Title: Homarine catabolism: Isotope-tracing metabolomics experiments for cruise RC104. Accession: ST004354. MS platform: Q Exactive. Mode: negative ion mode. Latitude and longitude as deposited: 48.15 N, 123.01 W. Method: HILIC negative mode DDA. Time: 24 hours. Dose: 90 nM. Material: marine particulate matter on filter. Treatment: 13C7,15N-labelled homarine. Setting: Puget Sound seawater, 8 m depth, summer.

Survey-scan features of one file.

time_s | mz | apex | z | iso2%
1018 | 61.017 | 3.0e4 | - | -
1018 | 211.067 | 1.5e4 | - | -
1020 | 92.974 | 1.2e4 | - | -
1021 | 179.057 | 1.6e4 | - | -
1021 | 293.865 | 1.3e4 | - | -
1022 | 117.927 | 3.1e4 | - | -
1022 | 114.933 | 1.6e4 | - | -
1022 | 76.003 | 1.5e4 | - | -
1022 | 129.029 | 1.5e4 | - | -
1022 | 134.893 | 1.3e4 | - | -
1023 | 196.935 | 3.8e4 | - | -
1023 | 277.889 | 1.9e4 | - | -
1023 | 194.905 | 1.8e4 | - | -
1023 | 122.071 | 1.5e4 | - | -
1023 | 184.007 | 1.4e4 | - | -
1025 | 267.900 | 1.5e4 | - | -
1026 | 212.132 | 3.7e4 | - | -
1026 | 238.907 | 1.8e4 | - | -
1027 | 184.062 | 2.5e4 | - | -
1027 | 180.077 | 1.5e4 | - | -
1027 | 84.044 | 1.3e4 | - | -
1029 | 178.933 | 1.6e4 | - | -
1029 | 338.836 | 1.5e4 | - | -
1029 | 284.267 | 1.3e4 | - | -
1029 | 135.955 | 1.3e4 | - | -
1030 | 66.008 | 7.4e4 | - | -
1030 | 132.019 | 1.4e4 | - | -
1031 | 98.966 | 6.9e4 | - | -
1031 | 117.091 | 1.4e4 | - | -
1032 | 149.035 | 1.6e4 | - | -
1032 | 191.093 | 1.5e4 | - | -
1032 | 203.093 | 1.3e4 | - | -
1034 | 121.028 | 2.6e4 | - | -
1034 | 206.162 | 2.0e4 | - | -
1034 | 382.817 | 1.7e4 | - | -
1035 | 190.918 | 8.6e4 | - | -
1035 | 61.115 | 8.1e4 | - | -
1035 | 211.279 | 4.2e4 | - | -
1035 | 212.874 | 4.2e4 | - | -
1035 | 128.034 | 1.5e4 | - | -
1036 | 171.067 | 8.1e4 | - | -
1036 | 90.008 | 5.9e4 | - | -
1036 | 172.916 | 3.4e4 | - | -
1036 | 428.826 | 2.3e4 | - | -
1036 | 67.029 | 2.0e4 | - | -
1036 | 162.078 | 1.8e4 | - | -
1037 | 241.895 | 1.6e4 | - | -
1037 | 224.918 | 1.3e4 | - | -
1039 | 212.018 | 3.6e4 | - | -
1039 | 272.864 | 1.4e4 | - | -
1040 | 121.028 | 3.2e4 | - | -
1040 | 212.123 | 2.1e4 | - | -
1040 | 116.034 | 1.8e4 | - | -
1040 | 212.025 | 1.6e4 | - | -
1040 | 165.018 | 1.6e4 | - | -
1042 | 355.848 | 1.4e4 | - | -
1043 | 118.003 | 2.0e4 | - | -
1043 | 183.067 | 1.5e4 | - | -
1045 | 278.881 | 2.5e4 | - | -
1046 | 292.857 | 1.3e4 | - | -
1046 | 149.054 | 1.3e4 | - | -
1047 | 94.963 | 4.3e4 | - | -
1047 | 187.062 | 3.5e4 | - | -
1047 | 107.037 | 2.3e4 | - | -
1047 | 210.078 | 1.7e4 | - | -
1047 | 76.003 | 1.6e4 | - | -
1047 | 204.088 | 1.6e4 | - | -
1047 | 200.057 | 1.6e4 | - | -
1047 | 158.071 | 1.4e4 | - | -
1047 | 115.029 | 1.4e4 | - | -
1047 | 168.077 | 1.4e4 | - | -
1047 | 169.051 | 1.3e4 | - | -
1047 | 88.003 | 1.2e4 | - | -
1049 | 61.014 | 1.3e4 | - | -
1050 | 133.040 | 3.8e4 | - | -
1050 | 61.017 | 2.7e4 | - | -
1050 | 228.088 | 2.1e4 | - | -
1050 | 203.093 | 1.5e4 | - | -
1050 | 182.930 | 1.3e4 | - | -
1052 | 141.965 | 1.3e4 | - | -
1052 | 61.003 | 1.2e4 | - | -
1053 | 141.000 | 6.7e4 | 1 | -
1053 | 277.889 | 1.5e4 | - | -
1053 | 382.817 | 1.5e4 | - | -
1055 | 274.881 | 1.6e4 | - | -
1055 | 125.899 | 1.5e4 | - | -
1056 | 61.115 | 7.6e4 | - | -
1056 | 261.891 | 1.8e4 | - | -
1057 | 80.010 | 7.6e4 | - | -
1057 | 106.942 | 7.4e4 | - | -
1057 | 98.955 | 7.4e4 | - | -
1057 | 224.906 | 6.8e4 | - | -
1057 | 294.903 | 4.2e4 | - | -
1057 | 132.867 | 3.9e4 | - | -
1057 | 264.899 | 3.7e4 | - | -
1057 | 78.918 | 3.4e4 | - | -
1057 | 103.919 | 2.9e4 | - | -
1057 | 134.864 | 2.8e4 | - | -
1057 | 334.896 | 1.6e4 | - | -
1057 | 61.004 | 1.4e4 | - | -
1057 | 330.871 | 1.3e4 | - | -
1059 | 61.001 | 1.1e5 | - | -
1059 | 61.017 | 2.4e4 | - | -
1059 | 93.016 | 2.4e4 | - | -
1059 | 160.948 | 1.7e4 | - | -
1060 | 121.028 | 2.9e4 | - | -
1060 | 338.860 | 1.9e4 | - | -
1060 | 180.077 | 1.6e4 | - | -
1060 | 147.030 | 1.5e4 | - | -
1060 | 212.026 | 1.4e4 | - | -
1060 | 158.035 | 1.3e4 | - | -
1060 | 211.786 | 1.3e4 | - | -
1061 | 241.895 | 1.7e4 | - | -
1061 | 205.073 | 1.6e4 | - | -
1061 | 293.865 | 1.4e4 | - | -
1062 | 212.131 | 3.7e4 | - | -
1062 | 160.062 | 2.5e4 | - | -
1062 | 177.041 | 1.5e4 | - | -
1064 | 61.115 | 7.1e4 | - | -
1064 | 211.279 | 4.3e4 | - | -
1064 | 212.874 | 4.1e4 | - | -
1064 | 285.878 | 3.1e4 | - | -
1065 | 103.998 | 4.0e4 | - | -
1066 | 212.017 | 4.1e4 | - | -
1066 | 121.028 | 3.3e4 | - | -
1066 | 61.026 | 1.4e4 | - | -
1068 | 108.055 | 3.4e4 | - | -
1068 | 212.133 | 3.0e4 | - | -
1068 | 274.881 | 1.8e4 | - | -
1070 | 94.913 | 1.5e4 | - | -
1070 | 227.915 | 1.4e4 | - | -
1071 | 107.043 | 9.8e4 | - | -
1071 | 133.051 | 8.6e4 | - | -
1071 | 90.008 | 4.6e4 | - | -
1071 | 140.045 | 4.0e4 | - | -
1071 | 121.028 | 2.4e4 | - | -
1071 | 230.104 | 1.7e4 | - | -
1071 | 183.067 | 1.5e4 | - | -
1071 | 78.958 | 1.2e4 | - | -
1073 | 199.170 | 1.5e4 | - | -
1073 | 117.045 | 1.4e4 | - | -
1073 | 196.062 | 1.3e4 | - | -
1073 | 199.073 | 1.3e4 | - | -
1073 | 135.019 | 1.3e4 | - | -
1074 | 181.958 | 1.7e4 | - | -
1075 | 157.011 | 1.3e4 | - | -
1077 | 297.885 | 2.3e4 | - | -
1077 | 293.176 | 2.0e4 | - | -
1078 | 103.919 | 1.4e4 | - | -
1079 | 121.028 | 2.8e4 | - | -
1079 | 235.121 | 2.3e4 | - | -
1081 | 142.962 | 1.5e4 | - | -
1081 | 101.980 | 1.5e4 | - | -
1082 | 290.866 | 1.6e4 | - | -
1082 | 155.045 | 1.4e4 | - | -
1082 | 139.974 | 1.4e4 | - | -
1082 | 92.974 | 1.3e4 | - | -
1083 | 172.062 | 3.5e4 | - | -
1083 | 138.030 | 3.0e4 | - | -
1083 | 185.083 | 1.9e4 | - | -
1083 | 191.093 | 1.8e4 | - | -
1083 | 96.987 | 1.6e4 | - | -
1083 | 95.975 | 1.5e4 | - | -
1083 | 141.029 | 1.4e4 | - | -
1083 | 200.057 | 1.2e4 | - | -
1085 | 131.035 | 1.1e5 | - | -
1085 | 118.040 | 9.1e4 | - | -
1085 | 121.040 | 6.7e4 | - | -
1085 | 119.024 | 5.0e4 | - | -
1085 | 66.008 | 4.8e4 | - | -
1085 | 90.008 | 4.7e4 | - | -
1085 | 123.019 | 3.5e4 | - | -
1085 | 121.028 | 3.3e4 | - | -
1085 | 92.032 | 2.5e4 | - | -
1085 | 204.088 | 1.8e4 | - | -
1085 | 176.082 | 1.6e4 | - | -
1086 | 108.019 | 6.0e4 | - | -
1086 | 126.030 | 1.8e4 | - | -
1086 | 84.027 | 1.8e4 | - | -
1086 | 146.054 | 1.7e4 | - | -
1086 | 158.071 | 1.5e4 | - | -
1086 | 125.071 | 1.4e4 | - | -
1086 | 261.891 | 1.3e4 | - | -
1088 | 98.966 | 4.4e4 | - | -
1088 | 117.091 | 1.5e4 | - | -
1088 | 172.957 | 1.5e4 | - | -
1089 | 204.913 | 2.7e4 | - | -
1089 | 355.848 | 1.6e4 | - | -
1089 | 346.847 | 1.3e4 | - | -
1090 | 148.961 | 1.0e5 | - | -
1091 | 61.115 | 7.7e4 | - | -
1091 | 61.017 | 2.9e4 | - | -
1091 | 61.026 | 1.9e4 | - | -
1091 | 212.027 | 1.8e4 | - | -
1091 | 132.983 | 1.6e4 | - | -
1091 | 61.003 | 1.2e4 | - | -
1092 | 212.133 | 3.4e4 | - | -
1092 | 157.010 | 1.6e4 | - | -
1095 | 61.002 | 1.8e4 | - | -
1097 | 133.031 | 3.2e4 | - | -
1097 | 335.851 | 2.3e4 | - | -
1097 | 182.963 | 1.6e4 | - | -
1098 | 238.888 | 4.1e4 | - | -
1098 | 121.028 | 3.7e4 | - | -
1098 | 330.871 | 1.8e4 | - | -
1098 | 328.925 | 1.3e4 | - | -
1098 | 137.054 | 1.3e4 | - | -
1099 | 149.046 | 8.1e4 | - | -
1099 | 84.019 | 4.1e4 | - | -
1099 | 135.030 | 3.5e4 | - | -
1099 | 67.029 | 3.1e4 | - | -
1099 | 160.062 | 2.8e4 | - | -
1099 | 184.062 | 2.6e4 | - | -
1099 | 107.037 | 2.6e4 | - | -
1099 | 174.078 | 2.2e4 | - | -
1099 | 94.912 | 2.0e4 | - | -
1099 | 129.029 | 1.7e4 | - | -
1099 | 199.062 | 1.6e4 | - | -
1099 | 123.030 | 1.6e4 | - | -
1099 | 227.915 | 1.4e4 | - | -
1099 | 117.045 | 1.3e4 | - | -
1099 | 203.057 | 1.3e4 | - | -
1101 | 212.124 | 1.7e4 | - | -
1101 | 61.004 | 1.3e4 | - | -
1102 | 61.115 | 5.6e4 | - | -
1102 | 222.929 | 2.5e4 | - | -
1102 | 200.093 | 1.6e4 | - | -
1103 | 201.077 | 3.2e4 | - | -
1103 | 205.073 | 2.0e4 | - | -
1103 | 176.082 | 1.6e4 | - | -
1103 | 125.071 | 1.5e4 | - | -
1103 | 128.034 | 1.5e4 | - | -
1103 | 149.035 | 1.5e4 | - | -
1103 | 300.904 | 1.4e4 | - | -
1103 | 211.067 | 1.3e4 | - | -
1103 | 410.825 | 1.3e4 | - | -
1104 | 61.001 | 1.1e5 | - | -
1106 | 234.932 | 1.7e4 | - | -
1106 | 260.879 | 1.5e4 | - | -
1106 | 126.019 | 1.3e4 | - | -
1108 | 180.957 | 6.6e4 | - | -
1108 | 61.036 | 1.7e4 | - | -
1110 | 61.017 | 3.2e4 | - | -
1110 | 277.889 | 1.8e4 | - | -
1111 | 61.115 | 6.7e4 | - | -
1111 | 211.279 | 3.9e4 | - | -
1111 | 284.267 | 1.6e4 | - | -
1111 | 97.003 | 1.3e4 | - | -
1112 | 66.008 | 9.0e4 | - | -
1112 | 65.997 | 7.4e4 | - | -
1112 | 134.071 | 3.3e4 | - | -
1112 | 104.024 | 3.3e4 | - | -
1112 | 100.003 | 2.5e4 | - | -
1112 | 115.014 | 2.2e4 | - | -
1112 | 188.057 | 2.0e4 | - | -
1112 | 79.029 | 1.7e4 | - | -
1112 | 112.050 | 1.4e4 | - | -
1112 | 217.072 | 1.3e4 | - | -
1112 | 157.011 | 1.2e4 | - | -
1114 | 113.034 | 4.9e4 | - | -
1114 | 94.003 | 2.8e4 | - | -
1114 | 205.073 | 1.8e4 | - | -
1114 | 141.029 | 1.5e4 | - | -
1114 | 168.077 | 1.3e4 | - | -
1114 | 293.865 | 1.3e4 | - | -
1115 | 61.115 | 2.2e4 | - | -
1115 | 147.030 | 2.0e4 | - | -
1115 | 135.019 | 1.8e4 | - | -
1115 | 158.035 | 1.8e4 | - | -
1115 | 96.910 | 1.8e4 | - | -
1115 | 159.030 | 1.8e4 | - | -
1115 | 225.089 | 1.7e4 | - | -
1115 | 196.062 | 1.6e4 | - | -
1116 | 146.965 | 6.5e4 | - | -
1116 | 118.003 | 1.9e4 | - | -
1116 | 92.966 | 1.6e4 | - | -
1116 | 293.176 | 1.6e4 | - | -
1116 | 355.848 | 1.2e4 | - | -
1116 | 296.873 | 1.2e4 | - | -
1118 | 176.046 | 2.1e4 | - | -
1118 | 184.007 | 1.8e4 | - | -
1118 | 115.029 | 1.6e4 | - | -
1118 | 155.045 | 1.6e4 | - | -
1118 | 106.047 | 1.3e4 | - | -
1119 | 121.028 | 2.5e4 | - | -
1119 | 328.925 | 1.6e4 | - | -
1120 | 145.097 | 2.2e4 | - | -
1120 | 344.852 | 2.0e4 | - | -
1120 | 335.851 | 1.5e4 | - | -
1121 | 212.094 | 1.0e5 | - | -
1121 | 261.891 | 1.3e4 | - | -
1121 | 135.035 | 1.2e4 | - | -
1123 | 61.014 | 1.7e4 | - | -
1123 | 95.060 | 1.6e4 | - | -
1124 | 141.000 | 7.7e4 | - | -
1124 | 120.019 | 2.6e4 | - | -
1124 | 200.093 | 1.8e4 | - | -
1124 | 188.057 | 1.8e4 | - | -
1124 | 149.962 | 1.6e4 | - | -
1124 | 99.055 | 1.5e4 | - | -
1124 | 176.082 | 1.2e4 | - | -
1126 | 89.013 | 2.4e4 | - | -
1126 | 247.912 | 2.2e4 | - | -
1126 | 174.965 | 1.4e4 | - | -
1126 | 148.062 | 1.2e4 | - | -
1127 | 121.028 | 3.3e4 | - | -
1128 | 244.903 | 3.4e4 | - | -
1129 | 72.008 | 1.5e4 | - | -
1129 | 160.935 | 1.3e4 | - | -
1130 | 61.014 | 2.1e4 | - | -
1130 | 61.002 | 1.3e4 | - | -
1132 | 206.162 | 1.5e4 | - | -
1132 | 404.808 | 1.2e4 | - | -
1133 | 167.057 | 1.3e4 | - | -
1134 | 211.917 | 2.4e4 | - | -
1134 | 210.078 | 1.9e4 | - | -
1134 | 96.910 | 1.6e4 | - | -
1134 | 196.062 | 1.4e4 | - | -
1136 | 188.954 | 5.5e4 | - | -
1136 | 260.879 | 1.8e4 | - | -
1136 | 324.854 | 1.5e4 | - | -
1137 | 98.966 | 6.9e4 | - | -
1140 | 61.115 | 7.8e4 | - | -
1140 | 235.121 | 2.1e4 | - | -
1140 | 241.895 | 1.4e4 | - | -
1140 | 95.975 | 1.3e4 | - | -
1141 | 61.001 | 9.3e4 | - | -
1141 | 282.870 | 2.7e4 | - | -
1141 | 92.974 | 1.4e4 | - | -
1141 | 349.855 | 1.3e4 | - | -
1142 | 141.000 | 7.6e4 | - | -
1142 | 98.955 | 1.7e4 | - | -
1142 | 157.011 | 1.6e4 | - | -
1142 | 172.957 | 1.6e4 | - | -
1142 | 304.861 | 1.6e4 | - | -
1142 | 212.124 | 1.6e4 | - | -
1144 | 212.874 | 4.5e4 | - | -
1144 | 211.279 | 4.1e4 | - | -
1144 | 174.078 | 2.1e4 | - | -
1144 | 176.057 | 1.7e4 | - | -
1144 | 93.045 | 1.5e4 | - | -
1144 | 147.055 | 1.5e4 | - | -
1144 | 71.013 | 1.3e4 | - | -
1144 | 97.003 | 1.3e4 | - | -
1144 | 149.082 | 1.2e4 | - | -
1145 | 116.024 | 4.5e4 | - | -
1145 | 133.040 | 4.2e4 | - | -
1145 | 388.834 | 3.9e4 | - | -
1145 | 119.060 | 3.6e4 | - | -
1145 | 178.061 | 2.8e4 | - | -
1145 | 228.089 | 2.6e4 | - | -
1145 | 176.046 | 2.3e4 | - | -
1145 | 107.037 | 1.7e4 | - | -
1145 | 207.088 | 1.7e4 | - | -
1145 | 178.933 | 1.6e4 | - | -
1145 | 159.030 | 1.6e4 | - | -
1145 | 96.987 | 1.4e4 | - | -
1145 | 132.867 | 1.4e4 | - | -
1145 | 122.024 | 1.3e4 | - | -
1145 | 221.154 | 1.3e4 | - | -
1146 | 121.028 | 3.3e4 | - | -
1146 | 228.928 | 1.3e4 | - | -
1148 | 166.061 | 4.1e4 | - | -
1148 | 61.036 | 3.4e4 | - | -
1148 | 162.030 | 1.8e4 | - | -
1148 | 355.848 | 1.7e4 | - | -
1148 | 176.082 | 1.6e4 | - | -
1148 | 149.054 | 1.6e4 | - | -
1148 | 122.071 | 1.5e4 | - | -
1148 | 200.057 | 1.3e4 | - | -
1148 | 112.998 | 1.3e4 | - | -
1149 | 211.279 | 4.0e4 | - | -
1149 | 61.002 | 2.1e4 | - | -
1149 | 114.055 | 1.4e4 | - | -
1149 | 137.054 | 1.3e4 | - | -
1150 | 105.935 | 2.8e4 | - | -
1150 | 172.051 | 1.8e4 | - | -
1150 | 112.050 | 1.3e4 | - | -
1151 | 212.055 | 9.1e4 | - | -
1151 | 118.008 | 7.0e4 | - | -
1151 | 160.051 | 4.4e4 | - | -
1151 | 203.057 | 1.5e4 | - | -
1153 | 256.236 | 1.9e4 | - | -
1153 | 99.055 | 1.7e4 | - | -
1153 | 382.817 | 1.6e4 | - | -
1153 | 149.962 | 1.5e4 | - | -
1154 | 238.907 | 1.7e4 | - | -
1154 | 293.865 | 1.6e4 | - | -
1155 | 182.963 | 1.2e4 | - | -
1157 | 85.039 | 1.5e4 | - | -
1157 | 150.958 | 1.5e4 | - | -
1157 | 132.983 | 1.4e4 | - | -
1157 | 274.881 | 1.4e4 | - | -
1157 | 101.980 | 1.3e4 | - | -
1157 | 96.984 | 1.2e4 | - | -
1158 | 61.115 | 7.9e4 | - | -
1158 | 224.918 | 1.9e4 | - | -
1158 | 338.860 | 1.6e4 | - | -
1158 | 199.062 | 1.5e4 | - | -
1159 | 61.017 | 2.3e4 | - | -
